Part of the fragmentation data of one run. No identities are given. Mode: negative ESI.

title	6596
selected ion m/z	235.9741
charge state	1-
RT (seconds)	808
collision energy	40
peak_mz | Int.
:--- | :---
235.9746 | 5
191.9846 | 7
59.0140 | 100
END

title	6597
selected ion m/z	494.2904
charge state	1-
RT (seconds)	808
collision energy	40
peak_mz | Int.
:--- | :---
494.2876 | 65
337.9084 | 26
302.2885 | 43
297.2437 | 100
284.3373 | 26
279.2328 | 30
200.8592 | 33
87.8988 | 25
END

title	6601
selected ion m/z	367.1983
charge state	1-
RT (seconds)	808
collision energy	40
peak_mz | Int.
:--- | :---
302.3011 | 78
271.9028 | 38
182.0283 | 41
142.9256 | 45
112.9376 | 73
80.9651 | 100
71.0445 | 39
END

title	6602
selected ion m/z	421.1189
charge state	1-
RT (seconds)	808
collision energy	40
peak_mz | Int.
:--- | :---
421.1178 | 100
302.2859 | 23
251.9224 | 17
248.1367 | 12
237.9047 | 10
237.8710 | 14
233.9120 | 11
142.9253 | 9
83.0465 | 9
52.9550 | 9
END

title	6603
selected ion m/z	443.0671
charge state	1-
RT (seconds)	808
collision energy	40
peak_mz | Int.
:--- | :---
443.0628 | 100
436.3669 | 71
329.9571 | 65
282.2235 | 97
177.9041 | 94
142.0434 | 65
67.8905 | 66
END

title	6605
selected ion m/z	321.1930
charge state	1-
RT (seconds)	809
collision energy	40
peak_mz | Int.
:--- | :---
321.1928 | 100
305.1617 | 7
304.1849 | 2
303.1822 | 44
287.1512 | 6
152.9686 | 4
150.9892 | 9
149.0101 | 2
136.9736 | 2
134.9940 | 4
94.9809 | 8
93.0019 | 2
76.9703 | 45
74.9910 | 3
END

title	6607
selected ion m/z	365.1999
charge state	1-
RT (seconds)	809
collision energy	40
peak_mz | Int.
:--- | :---
365.1997 | 30
169.2050 | 20
138.9881 | 20
120.9773 | 100
101.1411 | 18
80.9662 | 22
73.0767 | 21
END

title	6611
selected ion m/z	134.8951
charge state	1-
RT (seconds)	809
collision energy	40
peak_mz | Int.
:--- | :---
134.8951 | 100
120.9772 | 1
117.9191 | 1
99.9261 | 6
END

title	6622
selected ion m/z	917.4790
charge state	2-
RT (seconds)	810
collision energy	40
peak_mz | Int.
:--- | :---
917.4782 | 100
302.3070 | 23
302.2759 | 23
290.0895 | 26
175.4859 | 16
END

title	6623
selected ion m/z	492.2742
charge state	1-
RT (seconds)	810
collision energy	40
peak_mz | Int.
:--- | :---
492.2751 | 27
295.2266 | 100
111.1306 | 19
78.9592 | 24
END

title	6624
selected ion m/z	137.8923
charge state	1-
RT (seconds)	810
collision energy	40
peak_mz | Int.
:--- | :---
137.8924 | 100
135.2731 | 10
94.6343 | 12
60.6191 | 10
END

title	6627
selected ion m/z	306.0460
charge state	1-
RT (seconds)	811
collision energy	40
peak_mz | Int.
:--- | :---
306.0457 | 30
302.3103 | 10
302.2775 | 15
289.0357 | 11
288.0356 | 100
262.0381 | 15
244.0278 | 16
238.7322 | 8
175.0213 | 83
174.0246 | 96
131.0148 | 25
130.0179 | 17
105.9782 | 8
END

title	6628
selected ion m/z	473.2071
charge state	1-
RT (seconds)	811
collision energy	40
peak_mz | Int.
:--- | :---
437.7194 | 56
305.7006 | 54
302.2883 | 100
124.8317 | 63
END

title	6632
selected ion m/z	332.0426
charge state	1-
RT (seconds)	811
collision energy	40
peak_mz | Int.
:--- | :---
332.0413 | 66
328.9170 | 28
314.0317 | 65
302.3080 | 100
278.6939 | 30
214.2400 | 28
142.9252 | 80
END

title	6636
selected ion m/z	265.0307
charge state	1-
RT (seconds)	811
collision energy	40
peak_mz | Int.
:--- | :---
265.0325 | 21
221.0238 | 20
218.7963 | 5
191.1601 | 4
142.9252 | 10
133.0096 | 100
132.0128 | 5
131.0143 | 21
96.9603 | 12
54.0067 | 4
END

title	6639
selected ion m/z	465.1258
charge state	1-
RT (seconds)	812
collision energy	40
peak_mz | Int.
:--- | :---
465.1248 | 100
421.1190 | 49
302.3014 | 33
142.9241 | 26
116.9291 | 94
100.9191 | 24
END

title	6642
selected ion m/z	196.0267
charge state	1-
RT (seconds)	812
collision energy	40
peak_mz | Int.
:--- | :---
176.0198 | 46
174.9469 | 21
133.0097 | 58
132.0128 | 100
64.0155 | 18
END

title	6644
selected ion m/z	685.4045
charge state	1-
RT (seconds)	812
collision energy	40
peak_mz | Int.
:--- | :---
384.1290 | 99
381.1583 | 100
337.1949 | 88
120.8772 | 84
62.0461 | 84
55.0056 | 78
END

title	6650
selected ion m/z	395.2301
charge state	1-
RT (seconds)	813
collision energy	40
peak_mz | Int.
:--- | :---
335.2081 | 7
302.3082 | 5
115.9212 | 6
59.0141 | 100
END

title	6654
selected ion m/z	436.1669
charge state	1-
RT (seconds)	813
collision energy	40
peak_mz | Int.
:--- | :---
392.2729 | 27
325.0495 | 100
302.2941 | 44
END

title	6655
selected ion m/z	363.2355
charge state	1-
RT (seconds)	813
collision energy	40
peak_mz | Int.
:--- | :---
363.2367 | 66
321.1932 | 22
302.2951 | 17
301.2177 | 70
257.2284 | 35
251.2463 | 12
206.7721 | 12
80.9655 | 15
75.8912 | 12
61.0104 | 100
END

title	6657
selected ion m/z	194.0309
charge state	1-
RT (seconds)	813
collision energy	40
peak_mz | Int.
:--- | :---
176.8966 | 100
130.0174 | 89
72.9544 | 61
59.0140 | 76
END

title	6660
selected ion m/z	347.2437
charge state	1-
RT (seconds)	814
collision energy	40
peak_mz | Int.
:--- | :---
334.9459 | 52
278.7679 | 47
274.1794 | 51
142.9253 | 100
END

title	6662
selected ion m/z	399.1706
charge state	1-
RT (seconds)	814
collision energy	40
peak_mz | Int.
:--- | :---
399.1700 | 9
381.1614 | 3
172.9583 | 7
154.9478 | 100
END

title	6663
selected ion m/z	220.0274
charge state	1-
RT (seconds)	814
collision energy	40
peak_mz | Int.
:--- | :---
220.0272 | 100
205.1243 | 3
202.8534 | 4
202.0166 | 4
143.9256 | 5
142.9249 | 2
118.9258 | 4
117.9293 | 4
89.0025 | 7
88.0061 | 4
87.0070 | 2
86.0103 | 2
END

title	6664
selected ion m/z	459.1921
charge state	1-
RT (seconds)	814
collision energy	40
peak_mz | Int.
:--- | :---
399.1721 | 32
302.3011 | 38
208.8834 | 26
172.9489 | 17
160.1489 | 17
154.9482 | 100
END

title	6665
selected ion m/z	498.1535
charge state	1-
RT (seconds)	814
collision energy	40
peak_mz | Int.
:--- | :---
456.1402 | 100
438.1335 | 48
414.1323 | 33
377.2484 | 18
342.8649 | 16
302.2904 | 86
105.8962 | 18
101.9691 | 18
53.9318 | 15
END

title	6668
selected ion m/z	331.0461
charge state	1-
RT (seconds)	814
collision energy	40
peak_mz | Int.
:--- | :---
331.0462 | 52
313.0341 | 33
302.2843 | 43
258.8639 | 24
142.9256 | 100
141.9293 | 21
END

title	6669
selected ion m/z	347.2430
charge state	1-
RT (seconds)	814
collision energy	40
peak_mz | Int.
:--- | :---
302.2924 | 100
57.0267 | 34
55.8500 | 33
END

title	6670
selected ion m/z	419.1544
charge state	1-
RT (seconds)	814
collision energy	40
peak_mz | Int.
:--- | :---
419.1559 | 9
401.1421 | 28
302.2895 | 14
234.9044 | 7
126.8474 | 7
124.8330 | 6
116.9290 | 50
115.9211 | 53
99.9262 | 100
END

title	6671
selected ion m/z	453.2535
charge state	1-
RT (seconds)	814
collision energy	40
peak_mz | Int.
:--- | :---
178.5488 | 39
160.1949 | 44
126.6187 | 43
100.4666 | 37
95.2362 | 44
72.1967 | 37
59.0140 | 100
END

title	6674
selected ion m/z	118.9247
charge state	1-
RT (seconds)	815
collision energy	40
peak_mz | Int.
:--- | :---
118.9246 | 100
101.9311 | 1
101.9245 | 4
99.9261 | 3
90.9391 | 1
74.9399 | 1
END

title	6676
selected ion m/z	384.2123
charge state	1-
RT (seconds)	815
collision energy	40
peak_mz | Int.
:--- | :---
307.1009 | 8
302.2834 | 28
261.2718 | 8
60.0173 | 9
59.0141 | 100
END

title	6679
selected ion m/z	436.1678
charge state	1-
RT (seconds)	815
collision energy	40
peak_mz | Int.
:--- | :---
422.2704 | 34
325.0494 | 100
302.2818 | 91
294.3150 | 29
277.8173 | 35
273.0019 | 30
172.9522 | 38
126.0730 | 29
END

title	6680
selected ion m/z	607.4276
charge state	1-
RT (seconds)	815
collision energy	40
peak_mz | Int.
:--- | :---
302.2952 | 100
288.1017 | 23
110.8798 | 17
101.9833 | 17
99.9858 | 19
59.0141 | 66
END

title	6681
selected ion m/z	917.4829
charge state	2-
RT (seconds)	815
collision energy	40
peak_mz | Int.
:--- | :---
1088.9545 | 19
917.4822 | 100
506.6095 | 14
302.2805 | 39
290.0896 | 32
151.0079 | 13
143.8473 | 14
126.0557 | 17
END

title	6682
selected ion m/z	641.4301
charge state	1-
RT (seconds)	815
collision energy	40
peak_mz | Int.
:--- | :---
548.4284 | 100
312.3731 | 99
285.8218 | 100
172.9517 | 85
END

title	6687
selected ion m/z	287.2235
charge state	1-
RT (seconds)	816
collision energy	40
peak_mz | Int.
:--- | :---
287.2212 | 55
142.9252 | 49
59.0139 | 100
END

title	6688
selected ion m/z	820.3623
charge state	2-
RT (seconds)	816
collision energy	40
peak_mz | Int.
:--- | :---
1351.6115 | 28
1350.6155 | 61
1059.5455 | 39
746.5613 | 43
674.8135 | 40
302.2959 | 100
290.0887 | 98
281.2489 | 40
255.2329 | 38
241.6042 | 20
172.9443 | 24
171.4141 | 19
165.4127 | 22
163.6030 | 22
117.0092 | 20
END

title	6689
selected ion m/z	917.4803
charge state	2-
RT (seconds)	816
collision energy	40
peak_mz | Int.
:--- | :---
1544.8994 | 20
917.4805 | 100
365.0209 | 14
336.5673 | 13
290.0902 | 27
265.5117 | 14
229.8962 | 14
229.8708 | 15
138.0533 | 12
131.1313 | 14
END

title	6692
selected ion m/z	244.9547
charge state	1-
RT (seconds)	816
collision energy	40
peak_mz | Int.
:--- | :---
244.9554 | 48
143.9258 | 7
142.9253 | 100
END

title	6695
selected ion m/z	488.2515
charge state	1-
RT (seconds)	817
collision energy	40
peak_mz | Int.
:--- | :---
488.2498 | 100
307.8282 | 68
302.2742 | 95
122.0110 | 64
107.8579 | 62
END

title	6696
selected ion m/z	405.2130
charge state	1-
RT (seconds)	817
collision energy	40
peak_mz | Int.
:--- | :---
349.4193 | 93
299.8740 | 100
188.1539 | 93
91.9674 | 85
END

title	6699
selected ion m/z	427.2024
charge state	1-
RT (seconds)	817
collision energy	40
peak_mz | Int.
:--- | :---
427.1989 | 46
406.2083 | 35
395.1705 | 31
182.9789 | 100
168.9635 | 57
107.8857 | 21
END

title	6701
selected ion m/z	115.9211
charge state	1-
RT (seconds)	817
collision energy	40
peak_mz | Int.
:--- | :---
115.9210 | 100
99.9261 | 40
END

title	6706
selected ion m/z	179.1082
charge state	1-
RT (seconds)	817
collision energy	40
peak_mz | Int.
:--- | :---
179.1084 | 100
85.1033 | 5
END

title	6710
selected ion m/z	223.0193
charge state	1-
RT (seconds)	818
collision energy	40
peak_mz | Int.
:--- | :---
179.0116 | 100
149.0089 | 85
89.0025 | 84
END

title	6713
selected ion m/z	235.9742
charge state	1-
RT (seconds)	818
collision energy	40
peak_mz | Int.
:--- | :---
235.9741 | 5
191.9845 | 8
59.0140 | 100
END

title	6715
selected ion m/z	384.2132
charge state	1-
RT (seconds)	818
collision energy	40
peak_mz | Int.
:--- | :---
302.2871 | 20
235.9747 | 10
108.9998 | 6
60.0172 | 8
59.0141 | 100
END

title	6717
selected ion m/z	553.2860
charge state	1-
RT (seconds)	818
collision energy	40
peak_mz | Int.
:--- | :---
553.2787 | 23
537.8030 | 20
302.2785 | 31
265.1480 | 100
265.1199 | 23
202.9828 | 21
96.9603 | 74
END

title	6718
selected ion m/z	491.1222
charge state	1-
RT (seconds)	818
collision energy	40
peak_mz | Int.
:--- | :---
491.1196 | 100
302.2854 | 88
239.2663 | 45
232.2255 | 44
61.0844 | 38
56.9269 | 42
END

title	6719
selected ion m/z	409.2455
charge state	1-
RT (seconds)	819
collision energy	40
peak_mz | Int.
:--- | :---
348.9980 | 51
199.8520 | 90
74.1019 | 50
59.9013 | 60
59.0141 | 100
END

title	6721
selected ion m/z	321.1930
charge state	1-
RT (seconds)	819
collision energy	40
peak_mz | Int.
:--- | :---
321.1929 | 100
305.1616 | 7
304.1841 | 2
303.1823 | 43
287.1512 | 6
152.9684 | 4
150.9893 | 10
149.0101 | 2
136.9735 | 3
134.9942 | 4
94.9809 | 8
93.0016 | 2
76.9703 | 45
74.9910 | 4
END

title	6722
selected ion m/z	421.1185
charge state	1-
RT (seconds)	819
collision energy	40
peak_mz | Int.
:--- | :---
421.1181 | 100
406.0917 | 8
302.3036 | 10
302.2700 | 8
261.9440 | 9
251.9216 | 38
240.7845 | 6
237.8698 | 17
236.8609 | 9
234.9179 | 11
233.9117 | 17
217.1689 | 7
141.8947 | 8
130.9443 | 9
99.9259 | 17
END

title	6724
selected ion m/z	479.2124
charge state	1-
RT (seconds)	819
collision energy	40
peak_mz | Int.
:--- | :---
479.2107 | 100
476.0058 | 36
475.0283 | 30
468.7549 | 29
395.6914 | 29
357.8810 | 32
250.8484 | 29
225.0418 | 31
129.9092 | 30
116.9292 | 39
73.0749 | 43
END

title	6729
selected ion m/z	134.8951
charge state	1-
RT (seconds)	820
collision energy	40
peak_mz | Int.
:--- | :---
134.8950 | 100
117.9190 | 1
99.9263 | 6
END

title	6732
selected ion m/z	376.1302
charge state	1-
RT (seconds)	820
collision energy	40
peak_mz | Int.
:--- | :---
376.1324 | 92
302.3117 | 24
302.2791 | 38
273.2104 | 20
199.1706 | 100
130.0173 | 19
59.0139 | 72
END

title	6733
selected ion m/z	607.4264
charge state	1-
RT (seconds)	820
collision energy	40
peak_mz | Int.
:--- | :---
603.9104 | 25
547.4069 | 52
195.0641 | 24
170.1324 | 23
118.8719 | 23
88.8901 | 21
83.9520 | 29
59.0139 | 100
END

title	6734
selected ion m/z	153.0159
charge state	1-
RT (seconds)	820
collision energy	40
peak_mz | Int.
:--- | :---
153.0169 | 22
146.8655 | 6
133.0097 | 100
120.9772 | 6
104.1066 | 6
60.0557 | 6
51.9105 | 6
END

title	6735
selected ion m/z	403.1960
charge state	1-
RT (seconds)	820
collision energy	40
peak_mz | Int.
:--- | :---
321.1925 | 100
303.1826 | 43
256.1925 | 22
247.0458 | 25
223.1396 | 25
216.1040 | 27
165.2006 | 25
100.8820 | 22
76.9702 | 47
55.9079 | 22
END

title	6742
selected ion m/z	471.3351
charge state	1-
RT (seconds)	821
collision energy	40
peak_mz | Int.
:--- | :---
471.3344 | 72
410.9400 | 10
381.1606 | 47
363.1501 | 15
302.3059 | 19
302.2716 | 13
282.2244 | 100
246.7336 | 9
226.9876 | 52
212.0238 | 10
210.9566 | 13
208.9770 | 30
97.9142 | 9
93.8980 | 9
END

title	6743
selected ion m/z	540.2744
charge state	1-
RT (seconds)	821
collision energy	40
peak_mz | Int.
:--- | :---
302.3017 | 100
193.1682 | 30
84.8685 | 26
78.9591 | 53
END

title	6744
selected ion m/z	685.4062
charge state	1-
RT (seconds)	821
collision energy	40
peak_mz | Int.
:--- | :---
625.3859 | 60
381.1620 | 99
302.2840 | 100
270.8845 | 45
246.1195 | 51
208.9887 | 46
111.0752 | 43
END

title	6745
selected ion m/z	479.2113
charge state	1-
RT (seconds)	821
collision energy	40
peak_mz | Int.
:--- | :---
479.2102 | 100
116.9289 | 27
80.9663 | 24
END

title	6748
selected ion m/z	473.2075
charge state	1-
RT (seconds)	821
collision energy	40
peak_mz | Int.
:--- | :---
297.1562 | 89
224.9549 | 100
218.0260 | 81
168.9636 | 83
END

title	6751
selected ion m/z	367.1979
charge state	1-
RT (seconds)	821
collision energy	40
peak_mz | Int.
:--- | :---
311.2504 | 90
304.8865 | 76
142.9241 | 100
120.0767 | 81
62.0379 | 69
END

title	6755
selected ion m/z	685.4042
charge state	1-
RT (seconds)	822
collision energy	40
peak_mz | Int.
:--- | :---
625.3831 | 88
381.1584 | 100
119.9465 | 54
106.8629 | 47
78.9593 | 64
65.0052 | 46
END

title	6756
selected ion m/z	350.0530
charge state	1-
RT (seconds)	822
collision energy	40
peak_mz | Int.
:--- | :---
281.0205 | 86
263.8158 | 98
218.0301 | 100
65.9395 | 83
END

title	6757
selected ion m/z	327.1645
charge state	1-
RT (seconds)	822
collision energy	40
peak_mz | Int.
:--- | :---
327.1650 | 100
292.2892 | 11
199.0079 | 37
145.0456 | 9
101.1406 | 10
END

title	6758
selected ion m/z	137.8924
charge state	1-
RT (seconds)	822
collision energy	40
peak_mz | Int.
:--- | :---
137.8923 | 100
124.6025 | 11
113.5131 | 12
END

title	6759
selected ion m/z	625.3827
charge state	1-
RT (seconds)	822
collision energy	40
peak_mz | Int.
:--- | :---
625.3817 | 18
381.1599 | 100
363.1498 | 27
174.5932 | 9
66.7214 | 8
66.2773 | 12
63.8109 | 9
59.3369 | 8
56.6920 | 8
END

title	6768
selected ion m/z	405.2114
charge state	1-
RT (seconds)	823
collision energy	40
peak_mz | Int.
:--- | :---
405.2111 | 61
302.3031 | 100
276.1980 | 54
97.9711 | 48
END

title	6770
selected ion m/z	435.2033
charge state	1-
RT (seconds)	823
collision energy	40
peak_mz | Int.
:--- | :---
435.2042 | 100
291.0527 | 34
124.1423 | 40
END

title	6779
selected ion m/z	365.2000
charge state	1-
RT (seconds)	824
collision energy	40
peak_mz | Int.
:--- | :---
365.2015 | 24
138.9879 | 16
120.9772 | 100
116.9290 | 20
66.0744 | 14
END

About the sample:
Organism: Mus musculus
Acquired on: Thermo Q Exactive HF hybrid Orbitrap
Strain: C57 (wild-type control for Shank3b)
Genotype: wild type
Material: anterior cingulate cortex
Sample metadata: treatment: WT
Study: Metabolic analysis of Anterior Cingulate Cortex in two Autism Spectrum Disorder mouse models
